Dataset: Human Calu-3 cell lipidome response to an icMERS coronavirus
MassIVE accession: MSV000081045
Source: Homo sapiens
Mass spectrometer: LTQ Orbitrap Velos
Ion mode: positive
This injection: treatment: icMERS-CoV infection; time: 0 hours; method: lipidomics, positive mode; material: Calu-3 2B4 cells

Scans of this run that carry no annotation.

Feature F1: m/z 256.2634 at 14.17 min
196.166	100
238.104	78
239.136	39
144.086	14
220.201	13
214.202	11
201.129	10
225.256	9
187.082	9
135.165	9
129.078	8
197.091	7
183.119	7
175.078	7
221.186	7
96.075	6
226.197	6
240.214	5
229.284	5
169.100	5
139.116	4
136.094	4
115.029	4
237.227	4
98.098	4
173.167	3
144.928	3
116.099	3

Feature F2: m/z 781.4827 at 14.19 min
390.278	100
723.353	54
764.534	52
763.610	47
265.284	38
759.137	38
633.689	36
697.432	35
746.483	32
762.916	29
755.470	29
326.348	28
651.440	27
696.811	26
773.049	25
469.449	24
498.210	24
371.150	24
306.210	22
425.197	21
553.477	21
538.989	20
683.880	20
722.546	20
525.130	20
544.286	20
183.951	19
263.272	19

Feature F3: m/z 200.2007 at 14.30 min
200.201	100
200.062	15
200.236	5
200.168	1
200.110	1
200.157	1
200.096	1
200.120	1
200.141	1

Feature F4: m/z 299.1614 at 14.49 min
199.001	100
282.249	11
281.233	9
253.231	7
271.233	7
243.114	5
101.051	5
225.113	3

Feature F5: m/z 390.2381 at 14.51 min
306.226	100
307.224	18
362.313	6
223.129	4

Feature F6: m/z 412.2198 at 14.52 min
355.150	100
356.158	79
412.220	72
313.152	21
369.214	4
257.089	4
328.163	2

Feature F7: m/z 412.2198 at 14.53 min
356.192	100
355.200	33
369.271	13
313.169	11
357.161	10
370.253	2

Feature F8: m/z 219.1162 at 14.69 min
91.003	100
140.963	57
201.117	27
177.078	14
149.059	14
135.009	12
191.192	10
163.009	9
178.019	6
161.157	6
123.066	5
175.071	4
173.124	3
146.159	3
159.080	2

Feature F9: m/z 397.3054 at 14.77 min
128.953	100
149.059	94
369.240	73
243.923	24
317.775	22
93.112	22
95.958	21
161.882	21
269.308	20

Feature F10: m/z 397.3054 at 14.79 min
379.342	100
339.363	82
380.377	20
271.220	16
269.328	15
297.262	15
275.196	14
285.256	14
208.132	13
257.078	12
237.251	12
135.114	12
149.054	12
369.246	11
207.132	10
227.169	10
353.319	10
219.254	9
165.073	8
225.229	8
361.417	8
312.085	8
283.279	7
157.063	7
307.192	7
175.143	6
309.359	6
315.207	5

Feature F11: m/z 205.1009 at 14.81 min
135.120	100
149.077	94
203.194	74
202.118	49
163.052	41
177.140	36
121.133	23
188.026	20
109.023	18
95.003	15
145.146	13
123.077	12
164.174	9
201.074	8
71.089	7
150.933	4
161.082	4
199.956	4
133.053	3
161.827	3

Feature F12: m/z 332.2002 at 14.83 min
315.336	100
193.142	77
149.074	76
259.202	75
247.128	69
189.086	63
287.297	52
297.174	52
276.138	38
291.216	35
274.068	34
105.083	30
305.139	30
210.196	27
272.071	24
176.192	23
255.219	22
150.022	22
300.202	21
288.232	21
212.268	21
290.198	20
180.803	18
254.093	17
191.154	17
128.905	17
308.896	16
135.074	15

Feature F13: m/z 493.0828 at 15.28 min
476.118	100
475.487	22
118.977	11
484.592	5
435.132	5
433.392	3
449.216	3

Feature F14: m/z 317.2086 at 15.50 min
299.214	100
195.094	36
233.219	26
300.331	21
271.217	19
149.052	18
261.221	18
289.258	18
259.213	12
215.212	11
219.129	10
275.295	9
191.232	9
187.168	8
134.997	7
189.204	7
285.242	7
177.151	7
257.246	6
205.211	6
281.340	6
137.084	6
242.163	6
260.156	6
270.295	5
241.199	5
243.079	5
217.144	4

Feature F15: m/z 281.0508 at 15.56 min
281.051	100
265.020	2
95.085	1
123.117	1
109.101	1
245.225	1
263.238	1
262.253	1

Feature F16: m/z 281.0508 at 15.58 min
263.153	100
245.176	31
264.205	12
235.206	8
123.007	7
223.206	5
109.066	5
149.102	4
246.219	4
161.091	4
239.063	4
221.165	4
169.071	3
179.137	3
124.963	3
162.925	3
183.101	3
121.086	2
203.214	2
137.006	2
253.201	2
151.113	2
189.163	2
134.993	2
211.112	2
197.075	2

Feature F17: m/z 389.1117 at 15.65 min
371.239	100
372.288	18
331.350	14
255.085	13
345.304	12
380.970	11
304.963	10
353.398	7
343.331	6
302.255	6
297.208	6
333.053	6
237.116	6
167.154	6
217.238	6
344.244	6
285.345	5
329.244	5
131.095	5
207.226	4
191.233	4
267.254	4
180.087	4
259.267	4
326.338	4
177.182	3
359.321	3
149.145	3

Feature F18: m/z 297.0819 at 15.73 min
219.083	100
279.174	36
280.959	31
181.090	14
205.014	10
193.049	4
141.053	3
167.043	3
261.262	2
91.110	2

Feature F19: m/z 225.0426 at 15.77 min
207.117	100
209.042	23
179.141	19
167.162	17
123.050	15
151.095	11
189.201	10
111.135	9
165.008	8
208.105	8
183.098	8
169.061	7
211.024	5
136.988	4
71.048	4
109.086	4
99.114	4
197.127	4
112.884	3
97.120	3
125.025	3
147.175	3
184.043	2
168.074	2
153.122	2

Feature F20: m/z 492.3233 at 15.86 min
475.402	100
476.129	61
484.048	31
474.323	16
405.290	7
364.373	6
436.348	5
393.369	5
467.298	4
429.354	4
457.336	4
433.271	3
448.521	3
119.025	3
307.168	3
434.495	2
351.275	2
273.228	2
446.351	2
449.436	2

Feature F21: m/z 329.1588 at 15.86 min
98.984	100
268.264	79
187.112	38
209.096	27
226.886	21
174.992	18
269.188	11
128.954	8
179.070	7
272.737	7
93.069	7
104.038	6
203.234	6
184.889	6
229.255	6

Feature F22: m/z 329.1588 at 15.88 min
273.112	100
268.246	86
269.147	73
253.027	65
311.132	58
251.091	56
187.073	27
209.165	22
213.090	19
293.303	19
217.127	18
207.149	15
174.990	11
312.198	10
245.138	10
287.115	10
149.104	8
284.349	8
301.251	7
228.842	7
176.999	7
283.277	7
270.263	7
135.078	6
206.229	6
185.193	5
157.021	5
147.157	5

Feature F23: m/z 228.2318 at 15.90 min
210.201	100
211.154	78
193.119	37
168.028	20
172.156	18
175.216	16
192.240	16
169.055	15
170.040	14
165.188	11
57.088	6
174.202	6
111.057	6
185.918	5
154.908	5
183.065	5
164.093	5
159.184	5
96.976	5
149.130	5
212.016	4
187.038	4
200.186	4
130.056	4
167.105	4
161.115	3
220.194	3
136.174	3

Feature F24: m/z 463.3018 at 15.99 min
463.302	100
303.181	30
375.254	22
283.281	17
134.176	8
357.116	8

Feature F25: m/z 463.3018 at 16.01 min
405.351	100
445.348	77
446.216	61
455.125	46
403.366	16
370.893	11
427.462	10
301.288	9
434.247	8
264.203	6
419.387	6
428.439	6
422.251	5
444.133	5
356.241	4
421.336	4
391.261	4
420.317	4
323.346	4
376.366	4
430.370	4
378.262	4
401.702	4
205.121	4
347.326	3
240.198	3
429.452	3
336.385	3

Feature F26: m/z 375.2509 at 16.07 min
291.172	100
274.127	70
259.114	31
318.271	22
292.207	17
317.231	16
357.325	11
256.204	8
275.125	7
358.266	6
255.316	5
331.308	4
333.266	4
330.210	4
217.072	4
359.202	3
301.102	3
260.208	3
253.169	3
332.324	3
302.232	3
293.343	2
319.286	2

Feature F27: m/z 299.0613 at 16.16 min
271.282	100
253.195	83
135.117	73
282.250	38
264.240	26
149.059	25
281.191	23
246.231	23
270.276	22
110.115	17
213.947	17
171.078	16
194.206	14

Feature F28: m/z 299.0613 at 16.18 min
281.218	100
282.247	50
283.088	41
253.162	35
271.303	28
264.304	15
197.060	11
135.046	10
263.227	9
221.208	8
211.123	7
257.161	5
243.125	5
203.198	5
239.192	5
254.293	5
246.253	4
199.085	4
207.173	4
142.958	4
272.032	4
267.240	3
237.184	3
268.232	3
215.124	3
206.168	3
185.084	3
180.099	3

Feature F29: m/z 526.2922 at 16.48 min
508.382	100
385.340	34
509.554	14
483.441	3
311.282	3

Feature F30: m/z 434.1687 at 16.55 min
389.102	100
378.328	62
416.324	36
297.105	27
322.861	22
377.300	19
417.371	13
388.392	10
320.939	9
399.251	8
332.180	7
349.007	7
376.328	7
391.082	7
371.265	5
167.001	5
374.288	5
415.389	5
324.989	5
209.027	4
294.203	4
390.281	4
405.938	4
276.226	4
310.263	4
323.926	4
404.383	4
281.086	3

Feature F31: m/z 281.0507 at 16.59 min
281.051	100
263.236	1
265.019	1
123.116	1
264.240	1
245.226	1
109.101	1
266.997	1

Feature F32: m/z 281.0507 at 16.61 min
263.286	100
245.207	23
264.294	19
235.223	13
239.234	12
246.251	11
223.160	10
225.175	5
179.079	5
135.153	5
165.130	5
221.201	4
111.046	4
121.062	4
109.105	4
207.247	4
149.118	4
123.022	4
193.056	4
97.102	4
175.004	4
141.119	3
205.195	3
153.159	3
137.049	3
195.125	3
151.112	2
155.095	2

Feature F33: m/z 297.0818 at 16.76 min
280.985	100
279.193	73
219.024	36
261.247	18
179.112	11
137.044	10
151.120	10
119.094	9
280.210	8
251.215	8
193.023	6
205.178	5
243.240	4
181.139	4
237.106	4
262.274	4
241.035	4
135.103	4
167.037	3
111.074	3
141.070	3
233.153	3
211.117	3
267.115	3
165.061	3
153.110	3
191.218	3
123.134	3

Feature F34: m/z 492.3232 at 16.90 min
475.372	100
380.340	26
474.426	18
484.001	11
447.478	8
379.309	5
486.833	5
435.181	5
392.757	5
436.357	3
432.413	3
406.964	3
456.449	3
483.030	2
470.911	2

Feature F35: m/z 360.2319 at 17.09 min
342.393	100
315.244	90
343.218	80
275.015	50
301.203	36
299.224	34
219.108	30
353.076	29
300.294	29
285.196	28
304.320	24
314.281	21
277.154	18
302.321	18
215.224	17
318.220	17
303.334	16
320.321	16
252.289	16
344.221	14
354.807	14
164.089	13
325.274	13
218.186	12
221.061	12
247.120	12
217.191	11
184.151	11

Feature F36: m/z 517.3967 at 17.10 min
431.336	100
517.396	38
363.273	22
388.281	18
128.953	7
140.108	5
277.210	5
231.153	5
109.980	4
220.134	4
405.127	4
394.048	4
445.350	4
487.395	4
475.816	4
308.345	4
441.189	4
102.927	3

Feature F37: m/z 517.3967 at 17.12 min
431.370	100
487.478	56
461.456	27
364.338	23
499.383	21
500.501	17
459.414	11
425.262	7
469.410	6
390.349	5
362.241	5
363.345	5
481.491	5
436.363	4
369.299	4
271.150	4
239.092	4
360.883	3
432.261	3
485.185	3
405.308	3
376.311	3
432.941	3
473.348	3
457.235	3
484.553	3
444.370	2
344.270	2

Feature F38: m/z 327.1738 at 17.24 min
250.954	100
207.096	70
309.174	66
205.115	19
310.285	19
285.220	16
267.113	14
225.152	13
169.217	11
271.159	9
284.269	8
221.118	8
174.948	8
249.183	7
239.167	7
299.237	5
183.228	5
291.193	5
283.148	4
181.110	4
149.041	4
318.802	4
112.999	4
135.094	3
231.207	3
255.195	3
217.024	3
265.273	3

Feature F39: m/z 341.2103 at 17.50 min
219.096	100
323.183	34
163.091	15
201.194	11
134.987	10
151.020	9
175.117	4
191.201	4
149.148	4
197.123	4
179.100	3
324.340	3
281.299	2
305.326	2
209.116	2
229.207	2

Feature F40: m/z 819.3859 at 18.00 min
634.681	100
721.680	20
801.616	15
802.544	13
759.458	11
620.810	8
775.501	7
810.615	7
620.162	7
687.063	6
797.400	6
784.781	5
731.775	5
622.104	4
805.458	4

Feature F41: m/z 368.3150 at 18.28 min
350.372	100
351.241	59
105.991	56
307.226	16
226.204	15
245.206	10
88.098	9
228.241	8
212.181	8
333.275	7
309.070	7
308.115	5
340.370	4
323.192	4
312.254	4
296.147	4
281.082	4
242.259	4
179.082	4
353.343	3
322.269	3
282.903	3
237.114	3
334.246	3
238.243	3
298.293	3
155.127	3
305.359	3

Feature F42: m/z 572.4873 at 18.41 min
557.482	100
460.334	97
558.449	48
461.426	24
500.395	12
501.424	10
554.387	10
511.261	9
555.328	7
364.321	7
418.359	6
485.295	5
476.442	5
306.259	4
515.341	4
529.295	4
512.397	4
487.231	4
514.326	3
446.408	3
509.418	3
559.073	3
536.549	2
537.493	2

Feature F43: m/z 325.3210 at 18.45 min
298.289	100
307.242	84
308.271	26
309.269	24
269.224	21
284.231	15
266.100	11
265.068	10
267.200	9
297.289	9
270.318	8
289.243	7
268.239	6
241.096	6
123.027	5
199.116	5
197.210	4
279.279	4
181.094	4
206.999	4
139.027	3
211.219	3
252.197	3
193.101	3
283.312	3
109.104	3
299.251	3
164.916	3

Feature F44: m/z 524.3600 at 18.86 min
184.073	100
185.077	27
186.077	19
506.350	3

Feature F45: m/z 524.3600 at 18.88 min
506.376	100
184.008	87
184.965	31
185.984	21
504.452	4
507.327	2

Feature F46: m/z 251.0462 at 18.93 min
233.153	100
123.124	16
108.966	15
193.178	13
167.011	13
205.210	12
174.984	11
191.162	10
215.164	9
151.133	8
195.145	8
149.105	8
177.167	8
153.140	7
163.158	7
95.005	7
209.093	7
165.130	7
117.101	5
155.057	5
178.161	5
99.079	5
58.959	4
120.968	4
135.075	4
194.078	3
141.115	3
137.127	3

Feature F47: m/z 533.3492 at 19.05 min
392.281	100
515.398	57
475.310	42
516.530	25
477.098	22
402.949	20
524.891	17
487.458	17
447.269	12
504.459	12
473.332	12
474.497	11
313.145	10
413.284	10
445.312	9
470.437	9
177.098	8
440.337	8
478.367	8
430.420	8
391.314	7
503.255	7
421.397	7
491.333	6
305.230	6
325.090	6
184.106	6
249.139	6

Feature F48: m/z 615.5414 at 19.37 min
503.481	100
502.488	34
476.467	28
504.489	15
475.438	9
461.530	8
598.505	5
477.493	5
140.030	4
501.538	4
600.726	3
416.406	2
415.330	2

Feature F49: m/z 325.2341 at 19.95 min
298.343	100
307.266	57
284.303	16
308.315	10
269.310	9
265.265	8
283.352	6
123.098	4
241.114	4
151.085	4
280.153	4
281.228	4
165.136	3
267.237	3
221.177	3
177.014	3
109.057	3
237.193	3
193.219	3
153.122	3
279.206	3
251.154	3
195.096	3
290.308	2
191.245	2
266.263	2
263.229	2
169.121	2

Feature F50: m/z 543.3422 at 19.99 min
485.289	100
535.024	41
215.127	9
283.229	8
525.374	8
526.467	8
284.285	7
430.451	6
496.294	3
508.400	3
507.428	3
403.413	2
344.364	2

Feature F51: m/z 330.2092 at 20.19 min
330.213	100
270.242	22
312.324	15
128.954	14
325.802	8
96.895	7
